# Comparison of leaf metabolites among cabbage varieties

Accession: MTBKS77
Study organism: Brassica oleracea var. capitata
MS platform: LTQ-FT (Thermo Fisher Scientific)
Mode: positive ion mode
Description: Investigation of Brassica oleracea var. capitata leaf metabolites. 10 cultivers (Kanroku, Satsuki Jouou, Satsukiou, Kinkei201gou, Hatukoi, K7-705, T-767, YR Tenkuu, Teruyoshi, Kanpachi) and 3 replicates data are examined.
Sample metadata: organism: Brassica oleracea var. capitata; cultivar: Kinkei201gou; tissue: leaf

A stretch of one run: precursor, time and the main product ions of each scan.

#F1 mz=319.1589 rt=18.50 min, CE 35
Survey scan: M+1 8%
m/z 302.1281 | 54; 301.1434 | 100; 300.1987 | 41; 259.1648 | 18; 258.0732 | 16; 241.2746 | 3; 201.1967 | 5; 176.2160 | 28; 175.1559 | 80; 159.1990 | 16; 158.1802 | 51; 157.1479 | 20; 145.0941 | 13; 144.1169 | 22

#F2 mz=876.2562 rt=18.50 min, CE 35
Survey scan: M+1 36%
m/z 801.6219 | 3; 800.6913 | 2; 789.8467 | 2; 770.4583 | 1; 754.8818 | 2; 742.6734 | 1; 713.7991 | 3; 651.8810 | 10; 598.3372 | 2; 530.9086 | 100; 369.1119 | 53; 351.0036 | 19; 345.6885 | 3; 284.3029 | 2

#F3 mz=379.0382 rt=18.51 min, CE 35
m/z 311.0119 | 100; 310.0787 | 31; 309.4467 | 2

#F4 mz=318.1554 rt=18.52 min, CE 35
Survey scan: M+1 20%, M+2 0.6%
m/z 301.1466 | 82; 300.1816 | 100; 283.1663 | 3; 259.1314 | 4; 258.1050 | 27; 240.2224 | 7; 239.2828 | 3; 214.1512 | 2; 201.0622 | 6; 175.1890 | 99; 158.1409 | 68; 157.1817 | 27; 144.0640 | 36; 112.1115 | 3

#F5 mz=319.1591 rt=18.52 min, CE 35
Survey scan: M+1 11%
m/z 302.2380 | 39; 301.0992 | 100; 300.1238 | 71; 283.1489 | 2; 259.1827 | 15; 258.1287 | 18; 240.2629 | 4; 201.1408 | 5; 175.1600 | 90; 158.1601 | 59; 157.1982 | 21; 145.1338 | 8; 144.1172 | 26; 116.1471 | 3

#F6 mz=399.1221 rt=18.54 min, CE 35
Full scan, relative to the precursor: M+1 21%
m/z 382.0745 | 1; 381.0501 | 2; 345.1582 | 1; 278.9906 | 4; 237.1449 | 100; 160.1775 | 25

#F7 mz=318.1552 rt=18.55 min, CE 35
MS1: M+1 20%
m/z 301.1381 | 77; 300.1384 | 100; 283.2249 | 4; 272.0784 | 1; 259.1607 | 4; 258.1492 | 27; 240.0889 | 4; 239.1193 | 2; 201.2539 | 5; 183.2293 | 1; 175.1103 | 98; 158.1512 | 60; 144.0957 | 36; 139.0380 | 3

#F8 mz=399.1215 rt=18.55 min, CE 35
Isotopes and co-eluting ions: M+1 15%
m/z 382.1006 | 3; 381.1087 | 2; 279.1232 | 3; 237.0545 | 100; 160.1126 | 25

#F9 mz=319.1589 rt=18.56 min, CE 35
m/z 302.2076 | 37; 301.1610 | 100; 300.1723 | 75; 259.1990 | 15; 258.1803 | 19; 240.1608 | 5; 201.1277 | 4; 176.1971 | 20; 175.1628 | 96; 159.2034 | 10; 158.1349 | 62; 157.1952 | 22; 145.1386 | 9; 144.1044 | 29

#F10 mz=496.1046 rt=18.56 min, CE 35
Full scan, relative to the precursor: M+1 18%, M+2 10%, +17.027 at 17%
m/z 485.4494 | 16; 478.9824 | 100; 475.5531 | 13; 455.3841 | 5; 452.1575 | 6; 450.1534 | 43; 438.2900 | 4; 417.1317 | 10; 415.8337 | 5; 399.0501 | 37; 398.0766 | 14; 375.0132 | 23; 277.9779 | 6; 223.2037 | 3

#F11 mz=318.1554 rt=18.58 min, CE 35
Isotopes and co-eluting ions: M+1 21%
m/z 301.1339 | 76; 300.1596 | 93; 283.0710 | 3; 259.2374 | 4; 258.1231 | 27; 240.1357 | 5; 239.2037 | 3; 201.1440 | 4; 175.1706 | 100; 158.1086 | 60; 157.1715 | 23; 144.1581 | 35; 139.1520 | 3; 116.1546 | 2

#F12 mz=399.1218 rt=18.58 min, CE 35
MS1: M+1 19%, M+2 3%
m/z 382.0446 | 2; 366.9558 | 1; 279.0660 | 3; 237.0544 | 100; 219.1484 | 1; 160.1255 | 29

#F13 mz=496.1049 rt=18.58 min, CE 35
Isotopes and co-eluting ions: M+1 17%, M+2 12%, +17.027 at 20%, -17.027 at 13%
m/z 479.1261 | 100; 478.4117 | 37; 477.2038 | 16; 457.0567 | 10; 415.3851 | 24; 399.1005 | 79; 374.9315 | 23; 365.1398 | 8; 333.9404 | 10; 307.8954 | 22; 296.2823 | 6; 237.2463 | 18; 231.2053 | 8; 166.1519 | 8

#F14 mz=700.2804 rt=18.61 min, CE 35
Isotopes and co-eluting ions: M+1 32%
m/z 682.4523 | 27; 668.2825 | 10; 666.9688 | 27; 641.9272 | 36; 554.5518 | 16; 543.3566 | 14; 540.3932 | 17; 519.5055 | 24; 489.4510 | 10; 358.7685 | 10; 341.2009 | 69; 291.1886 | 23; 234.9352 | 100; 205.0045 | 16

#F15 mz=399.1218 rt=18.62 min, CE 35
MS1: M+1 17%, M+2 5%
m/z 382.1812 | 2; 381.2046 | 1; 279.1317 | 3; 237.0446 | 100; 160.1496 | 27

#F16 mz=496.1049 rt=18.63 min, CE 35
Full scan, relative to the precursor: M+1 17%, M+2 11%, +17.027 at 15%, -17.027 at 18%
m/z 479.2635 | 88; 478.2267 | 76; 452.2511 | 25; 422.2565 | 21; 413.0971 | 18; 399.0230 | 100; 391.2784 | 20; 375.0433 | 37; 367.0222 | 15; 334.3524 | 13; 313.1597 | 10; 277.0016 | 13; 212.9807 | 11; 195.1877 | 13

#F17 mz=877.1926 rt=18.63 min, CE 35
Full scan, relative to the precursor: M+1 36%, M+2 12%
m/z 861.2722 | 18; 827.4074 | 78; 817.0036 | 18; 805.2330 | 100; 801.4457 | 32; 770.8112 | 28; 730.8733 | 82; 635.2131 | 15; 532.2478 | 29; 531.1018 | 45; 520.9784 | 54; 370.0583 | 16; 369.1180 | 62; 351.0772 | 20

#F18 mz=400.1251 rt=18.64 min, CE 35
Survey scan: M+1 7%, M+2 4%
m/z 381.9814 | 4; 368.1347 | 2; 364.2838 | 2; 346.1296 | 5; 304.0613 | 1; 280.0478 | 13; 278.9716 | 3; 262.0911 | 1; 248.0411 | 3; 238.0566 | 100; 237.0225 | 54; 203.1422 | 3; 202.1940 | 2; 160.1300 | 24

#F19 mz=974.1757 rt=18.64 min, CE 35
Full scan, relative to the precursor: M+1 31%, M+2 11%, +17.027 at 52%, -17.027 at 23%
m/z 956.5071 | 100; 955.3185 | 55; 937.2495 | 43; 844.0152 | 55

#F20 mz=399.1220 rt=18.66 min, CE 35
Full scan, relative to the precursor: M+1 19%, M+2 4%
m/z 382.0404 | 2; 381.1400 | 1; 279.1533 | 3; 237.0217 | 100; 160.1216 | 28

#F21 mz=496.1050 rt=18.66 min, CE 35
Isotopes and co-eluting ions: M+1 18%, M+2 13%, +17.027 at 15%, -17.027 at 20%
m/z 479.4974 | 6; 478.8356 | 62; 477.1723 | 6; 467.0165 | 9; 398.8117 | 100; 375.0901 | 15; 354.7402 | 5; 333.8598 | 6; 326.8359 | 4; 250.9161 | 8; 248.0834 | 6; 233.2155 | 9; 177.9946 | 7; 167.1485 | 5

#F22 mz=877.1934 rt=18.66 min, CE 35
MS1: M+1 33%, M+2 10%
m/z 836.1069 | 53; 835.1735 | 48; 833.6718 | 53; 827.9207 | 100; 814.3928 | 36; 803.0409 | 51; 778.6113 | 49; 768.7921 | 57; 637.2844 | 50; 532.1631 | 44; 456.1279 | 39; 368.9630 | 82; 351.2205 | 43; 339.2831 | 43

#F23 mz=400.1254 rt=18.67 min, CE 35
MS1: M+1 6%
m/z 383.1903 | 2; 382.1050 | 3; 368.1750 | 1; 364.2297 | 2; 346.2269 | 3; 280.0775 | 10; 279.0977 | 4; 248.1763 | 3; 238.1368 | 100; 237.0243 | 59; 203.1228 | 2; 202.2015 | 2; 161.1642 | 26; 160.1524 | 18

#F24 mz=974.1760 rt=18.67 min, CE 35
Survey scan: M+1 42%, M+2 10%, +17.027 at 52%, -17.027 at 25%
m/z 955.2195 | 12; 825.8193 | 15; 812.2424 | 46; 785.5674 | 100; 594.2092 | 38

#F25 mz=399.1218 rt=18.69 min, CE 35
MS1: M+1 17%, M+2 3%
m/z 382.1106 | 1; 345.0758 | 1; 279.1346 | 3; 237.0359 | 100; 160.1864 | 25

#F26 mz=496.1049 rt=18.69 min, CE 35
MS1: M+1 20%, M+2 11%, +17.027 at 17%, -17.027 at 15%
m/z 479.2127 | 53; 478.3938 | 52; 477.2269 | 4; 460.2201 | 3; 447.2173 | 3; 412.8687 | 3; 398.9848 | 100; 375.2536 | 23; 351.3803 | 4; 350.4127 | 4; 336.9384 | 7; 310.2469 | 17; 297.1709 | 3; 283.0373 | 11

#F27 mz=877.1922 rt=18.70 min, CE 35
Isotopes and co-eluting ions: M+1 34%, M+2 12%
m/z 835.7678 | 100; 832.1749 | 94; 826.8838 | 18; 819.2557 | 41; 806.9383 | 89; 802.5406 | 40; 754.5684 | 13; 745.8825 | 13; 634.7722 | 27; 621.1191 | 22; 530.7556 | 46; 490.9412 | 30; 490.0168 | 14; 368.9219 | 85

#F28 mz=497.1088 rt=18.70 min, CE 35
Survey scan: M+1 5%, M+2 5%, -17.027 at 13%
m/z 479.9931 | 39; 479.0398 | 100; 473.5714 | 7; 461.0276 | 7; 448.0125 | 7; 431.8665 | 12; 415.1031 | 7; 399.9758 | 44; 381.2579 | 7; 358.0958 | 6; 354.1012 | 8; 330.8575 | 6; 282.8820 | 11; 160.0715 | 53

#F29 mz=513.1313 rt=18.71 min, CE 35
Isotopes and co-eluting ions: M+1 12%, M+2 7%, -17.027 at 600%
m/z 503.6934 | 45; 495.5602 | 24; 467.3525 | 11; 447.1097 | 13; 436.8439 | 59; 434.9020 | 28; 415.3239 | 77; 390.9325 | 42; 351.1622 | 14; 348.3481 | 20; 332.1921 | 11; 316.9571 | 100; 257.0217 | 24; 254.1540 | 31

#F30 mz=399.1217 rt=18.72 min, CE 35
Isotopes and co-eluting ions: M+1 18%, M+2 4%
m/z 382.0831 | 2; 279.1168 | 3; 237.0768 | 100; 160.1382 | 27

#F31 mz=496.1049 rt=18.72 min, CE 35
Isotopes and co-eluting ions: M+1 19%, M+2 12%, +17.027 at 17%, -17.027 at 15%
m/z 479.1116 | 100; 478.0800 | 40; 475.5396 | 5; 468.0855 | 5; 454.3413 | 4; 449.8639 | 7; 424.2375 | 5; 422.4791 | 4; 415.6733 | 4; 398.9791 | 93; 398.3510 | 77; 374.8297 | 11; 299.0009 | 5; 236.8654 | 16

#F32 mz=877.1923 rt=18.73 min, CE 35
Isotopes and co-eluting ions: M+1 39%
m/z 844.7443 | 22; 835.4490 | 28; 828.1581 | 58; 797.2534 | 100; 795.9661 | 28; 769.7993 | 40; 714.5502 | 24; 652.4509 | 33; 650.6262 | 27; 608.4343 | 35; 531.7905 | 22; 501.7823 | 20; 497.1998 | 26; 369.1638 | 43

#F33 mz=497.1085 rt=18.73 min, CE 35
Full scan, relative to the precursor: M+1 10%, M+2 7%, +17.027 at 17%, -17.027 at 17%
m/z 481.8498 | 13; 480.1803 | 23; 479.1955 | 100; 467.5177 | 26; 460.9265 | 10; 448.0009 | 13; 434.2271 | 9; 417.3669 | 9; 400.2595 | 16; 376.1964 | 8; 365.3962 | 11; 326.2654 | 9; 303.3042 | 9; 277.0087 | 11

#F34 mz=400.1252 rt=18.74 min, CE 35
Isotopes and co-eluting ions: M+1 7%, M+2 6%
m/z 383.1884 | 2; 382.2056 | 4; 364.1121 | 2; 346.1005 | 2; 340.0134 | 1; 280.2404 | 8; 279.1223 | 2; 271.0528 | 3; 248.2210 | 2; 238.0867 | 100; 237.0858 | 58; 232.2396 | 1; 161.0736 | 29; 160.1268 | 23

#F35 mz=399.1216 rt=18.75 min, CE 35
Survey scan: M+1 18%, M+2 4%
m/z 382.1534 | 2; 279.0995 | 4; 237.0906 | 100; 202.1745 | 1; 160.1668 | 27

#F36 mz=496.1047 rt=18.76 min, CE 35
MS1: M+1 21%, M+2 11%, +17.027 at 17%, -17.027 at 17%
m/z 479.5174 | 20; 478.8785 | 100; 478.0329 | 40; 464.8076 | 16; 460.2890 | 10; 454.2708 | 11; 439.4879 | 8; 438.6589 | 13; 398.9024 | 45; 392.1206 | 11; 381.3944 | 11; 375.1495 | 43; 362.7943 | 9; 338.0906 | 10

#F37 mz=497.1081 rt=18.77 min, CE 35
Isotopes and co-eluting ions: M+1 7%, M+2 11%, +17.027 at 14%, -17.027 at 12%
m/z 479.9413 | 71; 479.0785 | 100; 478.2482 | 12; 464.8239 | 12; 460.2978 | 19; 416.7708 | 8; 412.4701 | 7; 399.9875 | 8; 377.1924 | 10; 375.0298 | 31; 339.9172 | 7; 334.9960 | 19; 297.1705 | 30; 266.7553 | 10

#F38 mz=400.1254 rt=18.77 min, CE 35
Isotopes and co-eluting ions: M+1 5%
m/z 368.0916 | 2; 363.9552 | 5; 325.2299 | 2; 323.1338 | 4; 316.1185 | 2; 280.2119 | 10; 271.0006 | 12; 251.1167 | 2; 250.1260 | 3; 238.1441 | 100; 237.1088 | 49; 220.2746 | 3; 161.1550 | 13; 160.1526 | 22

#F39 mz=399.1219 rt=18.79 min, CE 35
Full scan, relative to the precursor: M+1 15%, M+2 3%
m/z 381.1313 | 3; 367.2620 | 1; 362.9851 | 1; 345.0609 | 3; 279.1286 | 8; 249.2147 | 2; 237.0453 | 100; 160.1525 | 26

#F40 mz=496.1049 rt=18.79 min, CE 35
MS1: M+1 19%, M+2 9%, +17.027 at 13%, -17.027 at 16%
m/z 479.2181 | 80; 478.2376 | 100; 469.2082 | 7; 454.9894 | 5; 449.1935 | 7; 436.2948 | 9; 423.2270 | 6; 414.6530 | 6; 405.4617 | 10; 400.3217 | 8; 397.3303 | 5; 375.2126 | 11; 357.0963 | 5; 330.9811 | 6

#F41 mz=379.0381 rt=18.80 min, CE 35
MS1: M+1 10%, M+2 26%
m/z 310.9544 | 100; 310.0085 | 31

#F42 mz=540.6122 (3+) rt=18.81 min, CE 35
m/z 872.5906 | 26; 736.5629 | 60; 730.1003 | 51; 656.3418 | 37; 626.3268 | 34; 531.1533 | 42; 525.4686 | 100; 522.2533 | 63; 497.4589 | 73; 435.9090 | 44; 430.2126 | 23; 378.3279 | 19; 285.5645 | 29; 227.1160 | 24

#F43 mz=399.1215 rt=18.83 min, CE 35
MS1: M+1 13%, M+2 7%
m/z 381.0978 | 4; 369.2820 | 1; 367.2570 | 2; 363.1900 | 1; 344.9992 | 1; 279.0262 | 7; 255.1394 | 1; 253.2834 | 2; 249.1147 | 1; 237.1060 | 100; 219.0021 | 2; 206.9723 | 1; 203.9316 | 2; 160.1666 | 39

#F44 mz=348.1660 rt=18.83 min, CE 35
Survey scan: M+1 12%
m/z 331.2493 | 77; 330.1777 | 89; 313.0613 | 3; 302.1781 | 2; 289.2000 | 3; 288.1418 | 19; 270.2457 | 4; 269.1785 | 2; 201.1482 | 6; 191.1668 | 2; 175.2159 | 100; 174.1288 | 52; 158.1094 | 52; 157.1246 | 23

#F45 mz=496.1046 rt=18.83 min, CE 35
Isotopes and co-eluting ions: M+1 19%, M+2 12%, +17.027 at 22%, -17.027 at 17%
m/z 480.3722 | 25; 479.0772 | 100; 478.0928 | 26; 477.3152 | 21; 469.1812 | 12; 438.3298 | 21; 437.0421 | 16; 398.9134 | 34; 391.3588 | 37; 377.8032 | 16; 375.1358 | 25; 334.1670 | 19; 266.2862 | 17; 255.2700 | 11

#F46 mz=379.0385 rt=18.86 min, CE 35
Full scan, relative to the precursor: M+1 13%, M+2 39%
m/z 310.9621 | 100; 310.0038 | 30

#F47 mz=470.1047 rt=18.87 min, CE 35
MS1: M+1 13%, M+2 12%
m/z 323.9976 | 100; 162.1502 | 23

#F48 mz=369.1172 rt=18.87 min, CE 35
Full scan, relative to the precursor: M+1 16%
m/z 351.0525 | 27; 327.0878 | 1; 291.1532 | 3; 225.1318 | 1; 207.0475 | 100; 177.0510 | 80; 175.1071 | 8; 145.0936 | 5

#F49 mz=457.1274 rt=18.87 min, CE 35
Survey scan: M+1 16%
m/z 439.1092 | 45; 438.4852 | 9; 421.1249 | 10; 403.1218 | 18; 391.0276 | 2; 385.1817 | 5; 373.0649 | 7; 361.1913 | 18; 337.0620 | 15; 319.1197 | 4; 307.0935 | 2; 295.0379 | 100; 277.1534 | 7; 250.1335 | 2

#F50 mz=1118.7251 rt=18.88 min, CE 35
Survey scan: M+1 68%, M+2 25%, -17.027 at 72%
m/z 1101.5212 | 86; 1086.5686 | 100; 850.3364 | 41; 515.7117 | 32; 507.2374 | 29

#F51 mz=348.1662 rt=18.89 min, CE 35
m/z 331.1921 | 65; 330.1911 | 83; 313.0866 | 3; 289.2027 | 3; 288.1512 | 18; 287.1870 | 2; 270.1218 | 3; 269.2395 | 4; 201.1664 | 7; 191.1721 | 2; 175.1351 | 100; 174.1043 | 44; 157.1905 | 23; 139.1728 | 3

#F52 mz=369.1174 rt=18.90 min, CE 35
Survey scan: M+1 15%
m/z 351.0763 | 13; 291.0856 | 1; 207.1088 | 49; 177.1029 | 100; 175.1198 | 2; 145.1738 | 6

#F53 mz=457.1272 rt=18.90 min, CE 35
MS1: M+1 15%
m/z 438.9657 | 54; 421.2478 | 5; 403.1264 | 17; 385.1389 | 2; 372.9701 | 5; 361.1933 | 15; 337.0572 | 10; 319.2173 | 5; 307.1859 | 2; 295.1259 | 100; 277.1765 | 7; 250.0731 | 1

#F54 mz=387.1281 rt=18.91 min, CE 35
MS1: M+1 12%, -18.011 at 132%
m/z 369.1134 | 100; 207.2123 | 2

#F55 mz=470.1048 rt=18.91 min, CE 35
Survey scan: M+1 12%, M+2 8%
m/z 324.0033 | 100; 162.0788 | 23

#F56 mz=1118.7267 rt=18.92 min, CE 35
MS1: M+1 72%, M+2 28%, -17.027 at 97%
m/z 1101.1824 | 23; 1086.9377 | 100; 1029.8533 | 12; 977.2821 | 26; 892.4139 | 54; 872.1230 | 41; 736.2383 | 15

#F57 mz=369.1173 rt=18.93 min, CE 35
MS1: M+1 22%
m/z 351.1116 | 15; 207.0930 | 55; 177.0852 | 100; 175.1753 | 3; 145.1208 | 6

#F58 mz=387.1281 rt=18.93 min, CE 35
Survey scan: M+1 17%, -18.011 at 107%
m/z 369.0998 | 100; 207.1100 | 3

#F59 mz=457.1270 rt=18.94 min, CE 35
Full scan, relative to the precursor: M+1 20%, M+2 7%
m/z 438.9553 | 54; 421.0199 | 9; 403.0466 | 16; 390.8559 | 2; 385.2404 | 4; 373.1267 | 4; 361.0389 | 12; 342.2672 | 1; 337.0435 | 13; 319.0556 | 5; 307.1588 | 2; 295.1156 | 100; 277.1479 | 6; 145.8701 | 1

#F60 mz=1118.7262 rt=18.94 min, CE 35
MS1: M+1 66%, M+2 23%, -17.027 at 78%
m/z 1074.7013 | 33; 1031.9204 | 100; 1015.8085 | 29; 877.7155 | 23; 663.3728 | 61

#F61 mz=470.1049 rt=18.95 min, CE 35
m/z 452.0330 | 4; 423.9964 | 2; 423.0637 | 1; 377.6688 | 1; 350.0175 | 1; 324.0158 | 100; 308.2019 | 5; 162.0783 | 24

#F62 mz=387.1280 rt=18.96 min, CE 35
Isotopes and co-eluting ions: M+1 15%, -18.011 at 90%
m/z 369.0522 | 100; 350.9810 | 2; 333.8044 | 1; 207.2405 | 2

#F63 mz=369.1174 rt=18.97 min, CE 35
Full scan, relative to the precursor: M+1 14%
m/z 351.0948 | 23; 291.0145 | 1; 207.0581 | 89; 177.1161 | 100; 175.0216 | 4; 145.1519 | 6

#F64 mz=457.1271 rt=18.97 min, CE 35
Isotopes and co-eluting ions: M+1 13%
m/z 443.0809 | 2; 439.2009 | 45; 421.1559 | 9; 410.8765 | 3; 402.9487 | 21; 384.9901 | 6; 373.0149 | 4; 361.0053 | 20; 337.0809 | 14; 319.1034 | 5; 307.0550 | 2; 294.9874 | 100; 277.1095 | 8; 146.1829 | 1

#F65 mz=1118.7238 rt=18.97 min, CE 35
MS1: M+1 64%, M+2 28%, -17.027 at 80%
m/z 1052.1699 | 100; 794.5887 | 42; 745.5098 | 38

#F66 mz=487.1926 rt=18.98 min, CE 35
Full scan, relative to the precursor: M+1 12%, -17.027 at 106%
m/z 469.7101 | 5; 308.0938 | 100; 262.1326 | 7; 244.2344 | 2

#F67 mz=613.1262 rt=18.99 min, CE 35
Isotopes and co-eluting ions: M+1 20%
m/z 580.2080 | 2; 451.2388 | 5; 450.1655 | 4; 449.3451 | 2; 448.2261 | 3; 410.1074 | 100; 400.3239 | 3; 399.4252 | 3; 398.2473 | 3

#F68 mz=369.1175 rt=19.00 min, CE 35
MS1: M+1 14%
m/z 351.0152 | 23; 291.0612 | 1; 225.2037 | 2; 207.0924 | 100; 177.0642 | 7; 175.1730 | 7

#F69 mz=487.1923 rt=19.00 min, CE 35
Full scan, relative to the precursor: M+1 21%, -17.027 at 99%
m/z 469.8521 | 4; 308.1013 | 100; 262.1101 | 8; 244.1600 | 2

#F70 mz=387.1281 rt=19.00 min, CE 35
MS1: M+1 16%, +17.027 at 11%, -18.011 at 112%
m/z 369.1110 | 100; 351.1887 | 1; 341.2423 | 1; 340.1262 | 2; 207.0776 | 4

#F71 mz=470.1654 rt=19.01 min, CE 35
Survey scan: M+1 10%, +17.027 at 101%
m/z 452.1050 | 28; 434.1680 | 5; 425.8593 | 2; 423.9043 | 5; 404.3493 | 4; 378.8890 | 2; 350.0739 | 12; 336.0762 | 2; 324.0710 | 100; 308.2620 | 29; 290.2230 | 3; 262.1403 | 4; 162.1285 | 15; 147.9211 | 2

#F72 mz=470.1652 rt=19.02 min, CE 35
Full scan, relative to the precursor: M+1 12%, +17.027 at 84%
m/z 460.6915 | 3; 457.9632 | 3; 452.1146 | 22; 442.9165 | 4; 423.9229 | 4; 416.1980 | 6; 391.9076 | 3; 368.0674 | 3; 350.0790 | 7; 324.0745 | 100; 308.1210 | 75; 262.2323 | 8; 184.0796 | 3; 162.1396 | 24

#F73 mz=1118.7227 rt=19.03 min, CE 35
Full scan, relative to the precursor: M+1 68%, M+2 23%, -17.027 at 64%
m/z 1081.8950 | 47; 1054.6354 | 77; 1000.7588 | 59; 999.7797 | 53; 828.8024 | 100; 701.8383 | 85; 667.3545 | 65; 516.6652 | 17; 383.0837 | 50

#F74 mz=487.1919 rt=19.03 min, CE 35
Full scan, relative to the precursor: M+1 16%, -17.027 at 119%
m/z 469.7477 | 5; 308.1198 | 100; 262.1362 | 7; 244.1525 | 2

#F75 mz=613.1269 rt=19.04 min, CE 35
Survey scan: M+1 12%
m/z 596.2032 | 2; 595.3120 | 3; 580.3756 | 2; 569.0461 | 4; 451.2476 | 8; 450.3179 | 6; 449.4557 | 2; 448.2776 | 6; 409.9771 | 100; 400.3477 | 4; 399.4614 | 5; 398.3890 | 4; 397.4574 | 2; 318.2511 | 2

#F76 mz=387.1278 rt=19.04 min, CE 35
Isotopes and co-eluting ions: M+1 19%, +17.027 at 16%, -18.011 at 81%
m/z 371.1456 | 1; 369.8764 | 2; 369.0434 | 100; 350.8743 | 1; 343.3307 | 2; 308.1861 | 1; 306.1161 | 2; 289.2229 | 1; 225.2227 | 2; 208.2287 | 1; 207.0799 | 5

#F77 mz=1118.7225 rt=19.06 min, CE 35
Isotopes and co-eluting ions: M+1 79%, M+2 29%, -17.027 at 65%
m/z 1091.7426 | 100; 1072.6072 | 32; 1006.2026 | 94; 1005.4951 | 68; 523.4058 | 56; 506.2090 | 55

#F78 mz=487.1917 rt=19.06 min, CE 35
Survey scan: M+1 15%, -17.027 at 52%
m/z 469.9278 | 3; 469.2255 | 2; 308.0932 | 100; 262.2120 | 6; 244.2520 | 2

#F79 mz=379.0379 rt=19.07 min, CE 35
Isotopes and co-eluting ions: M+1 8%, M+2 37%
m/z 310.9674 | 100; 309.9979 | 31

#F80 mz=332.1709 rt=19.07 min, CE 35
m/z 315.1381 | 63; 314.1598 | 26; 301.1887 | 20; 297.2271 | 2; 284.0792 | 3; 276.1927 | 2; 259.1364 | 5; 258.1093 | 100; 240.1587 | 3; 172.1298 | 54; 158.1660 | 9; 157.1364 | 3; 144.1238 | 33; 141.1779 | 1

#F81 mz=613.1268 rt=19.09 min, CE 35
m/z 595.3268 | 11; 580.5489 | 15; 579.8559 | 15; 569.2449 | 11; 451.2641 | 50; 450.1474 | 41; 449.2043 | 15; 448.1889 | 38; 410.0286 | 100; 400.3422 | 42; 399.2863 | 39; 398.2960 | 31; 397.3585 | 11; 367.3665 | 8

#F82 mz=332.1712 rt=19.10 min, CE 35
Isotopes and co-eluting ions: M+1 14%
m/z 315.1367 | 58; 314.1806 | 25; 301.1072 | 22; 284.1002 | 3; 276.2197 | 2; 259.2271 | 5; 258.1188 | 100; 240.1534 | 4; 189.1495 | 44; 172.1185 | 61; 170.9972 | 2; 158.2000 | 9; 157.1800 | 2; 144.1086 | 35

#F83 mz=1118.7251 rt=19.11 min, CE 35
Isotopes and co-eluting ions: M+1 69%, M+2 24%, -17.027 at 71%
m/z 1051.6737 | 18; 1008.5144 | 41; 822.6580 | 28; 746.5468 | 100

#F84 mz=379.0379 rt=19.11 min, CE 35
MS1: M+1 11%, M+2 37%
m/z 310.9536 | 100; 309.9666 | 33

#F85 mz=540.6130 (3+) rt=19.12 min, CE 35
m/z 736.2299 | 34; 735.0694 | 23; 665.5388 | 28; 652.4074 | 19; 599.4231 | 15; 581.7101 | 42; 523.1871 | 18; 505.8796 | 100; 476.3561 | 22; 409.2347 | 17; 391.5263 | 24; 378.0099 | 16; 293.8180 | 17; 257.9784 | 16

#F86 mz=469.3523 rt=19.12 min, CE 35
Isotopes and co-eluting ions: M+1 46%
m/z 455.0954 | 17; 451.8702 | 26; 451.0991 | 100; 447.9388 | 27; 425.1772 | 30; 422.9146 | 33; 417.0064 | 38; 409.1248 | 18; 405.1263 | 20; 370.0071 | 16; 332.3556 | 16; 320.9500 | 30; 308.1817 | 19; 258.7323 | 23

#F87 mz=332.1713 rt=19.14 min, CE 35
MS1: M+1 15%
m/z 315.1143 | 66; 314.1490 | 28; 301.1876 | 20; 284.0639 | 2; 276.1867 | 3; 259.1751 | 7; 258.1504 | 100; 240.2250 | 2; 215.1958 | 3; 189.1695 | 46; 172.1411 | 59; 158.1618 | 10; 144.0930 | 31; 115.1548 | 2

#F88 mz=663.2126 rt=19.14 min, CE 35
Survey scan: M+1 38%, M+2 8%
m/z 500.9188 | 95; 483.0438 | 3; 339.0021 | 100; 321.0673 | 24; 303.1406 | 2; 261.0951 | 2

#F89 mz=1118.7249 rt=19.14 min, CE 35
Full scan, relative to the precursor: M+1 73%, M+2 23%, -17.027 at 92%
m/z 1064.6708 | 17; 1052.1962 | 100; 956.1963 | 48; 884.7435 | 40

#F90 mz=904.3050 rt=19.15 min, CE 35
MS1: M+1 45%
m/z 886.1611 | 49; 881.8264 | 9; 880.5444 | 60; 874.5659 | 37; 836.8818 | 25; 834.4438 | 100; 804.5921 | 54; 799.0991 | 29; 798.4571 | 27; 780.0719 | 38; 734.9565 | 29; 663.1710 | 20; 617.3358 | 12; 528.8864 | 10

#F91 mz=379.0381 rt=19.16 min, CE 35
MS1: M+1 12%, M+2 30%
m/z 311.0207 | 100; 310.1227 | 40
